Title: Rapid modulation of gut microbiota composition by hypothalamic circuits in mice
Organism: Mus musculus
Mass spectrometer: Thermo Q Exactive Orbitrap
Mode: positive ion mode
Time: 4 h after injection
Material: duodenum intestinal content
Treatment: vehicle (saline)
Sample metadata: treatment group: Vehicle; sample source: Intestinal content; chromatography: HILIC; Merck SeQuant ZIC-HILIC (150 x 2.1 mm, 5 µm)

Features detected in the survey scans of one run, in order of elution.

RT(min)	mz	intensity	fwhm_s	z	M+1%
16.40	107.0604	3.9e4	52	-	-
16.46	175.1437	1.4e6	13	1	8
16.46	197.1009	1.1e6	19	-	-
16.46	303.2023	1.1e6	16	-	-
16.46	175.1270	6.2e5	13	-	-
16.46	175.1253	5.8e5	13	-	-
16.46	83.0630	4.3e5	26	-	-
16.46	322.2122	3.2e5	16	-	-
16.46	146.1652	3.2e5	19	-	-
16.46	347.2285	2.5e5	16	-	-
16.46	207.1090	6.8e4	16	-	-
16.46	202.0786	6.0e4	13	-	-
16.46	242.1497	5.6e4	190	-	-
16.51	176.1165	1.4e6	13	-	-
16.51	130.0975	5.0e5	13	-	-
16.51	523.3422	3.9e5	13	-	-
16.51	158.0924	3.8e5	16	-	-
16.51	184.1239	2.8e5	13	-	-
16.51	359.2386	2.7e5	13	-	-
16.51	371.2122	2.5e5	13	-	-
16.51	288.1776	2.4e5	13	-	-
16.51	70.0652	2.3e5	13	-	-
16.51	212.1391	1.4e5	13	-	-
16.51	275.0434	1.2e5	16	-	-
16.51	278.1531	1.0e5	19	-	-
16.51	444.2817	9.9e4	16	-	-
16.51	403.1497	9.3e4	13	-	-
16.51	213.0747	7.7e4	16	-	-
16.51	157.1085	5.8e4	16	-	-
16.51	93.0651	4.2e4	61	-	-
16.51	228.1341	4.2e4	32	-	-
16.51	183.1127	3.6e4	55	-	-
16.57	79.9898	8.6e5	93	-	-
16.57	375.2347	6.6e5	13	-	-
16.57	511.2916	2.1e5	16	-	-
16.57	489.1145	2.0e5	16	-	-
16.57	83.0399	1.9e5	48	-	-
16.57	152.0220	1.1e5	48	-	-
16.57	148.0870	4.2e4	55	-	-
16.57	83.0513	3.7e4	90	-	-
16.62	274.1871	1.4e6	23	1	10
16.62	361.1979	2.5e5	16	-	-
16.62	206.1652	2.0e5	13	-	-
16.62	317.1931	1.7e5	13	-	-
16.62	191.1390	1.2e5	10	-	-
16.62	260.0963	8.8e4	19	-	-
16.62	711.3736	4.8e4	39	-	-
16.62	377.3239	4.7e4	77	-	-
16.62	81.0644	4.5e4	264	-	-
16.62	186.0874	3.8e4	16	-	-
16.68	260.1715	1.6e6	13	1	10
16.68	170.0924	7.1e5	16	-	-
16.68	246.1810	6.8e5	16	-	-
16.68	345.2130	5.9e5	16	1	19
16.68	181.1335	2.5e5	19	-	-
16.68	338.1818	2.0e5	13	-	-
16.68	372.2240	1.9e5	16	-	-
16.68	241.1293	1.8e5	13	-	-
16.73	227.1249	7.0e5	16	-	-
16.73	257.1242	6.1e5	16	-	-
16.73	107.9669	2.9e5	13	-	-
16.73	317.2181	1.9e5	16	-	-
16.73	199.1315	1.0e5	16	-	-
16.73	374.2395	9.8e4	16	-	-
16.73	148.9935	9.5e4	13	-	-
16.73	292.2019	8.8e4	19	-	-
16.73	424.7404	6.6e4	13	-	-
16.73	131.1204	4.3e4	45	-	-
16.78	298.1507	7.8e4	16	-	-
16.78	186.1238	4.9e4	42	-	-
16.84	294.2172	1.0e6	13	1	13
16.84	333.2130	2.0e5	29	-	-
16.84	333.1918	9.9e4	16	-	-
16.84	561.7953	5.3e4	26	-	-
16.89	289.1867	1.1e6	13	-	-
16.89	214.6469	6.9e5	13	2	25
16.89	147.1181	3.9e5	13	-	-
16.89	343.2085	3.0e5	16	-	-
16.89	242.6418	2.9e5	16	2	33
16.89	169.0945	2.8e5	23	-	-
16.89	570.3242	2.6e5	19	1	21
16.89	147.1055	2.1e5	13	-	-
16.89	247.0374	1.0e5	23	-	-
16.89	312.1775	6.8e4	87	-	-
16.89	209.1283	3.9e4	29	-	-
16.94	272.1714	1.3e6	13	-	-
16.94	84.0808	1.2e6	45	1	6
16.94	137.1035	8.0e5	13	-	-
16.94	79.9898	7.5e5	81	-	-
16.94	129.1022	6.7e5	23	-	-
16.94	293.2180	6.7e5	13	-	-
16.94	148.1099	6.2e5	13	-	-
16.94	146.1652	3.2e5	45	-	-
16.94	154.1236	3.1e5	13	-	-
16.94	160.0968	2.4e5	193	-	-
16.94	347.2031	2.1e5	16	-	-
16.94	288.2278	1.8e5	13	-	-
16.94	187.1804	1.6e5	13	-	-
16.94	347.1371	1.6e5	13	-	-
16.94	144.6178	1.5e5	13	-	-
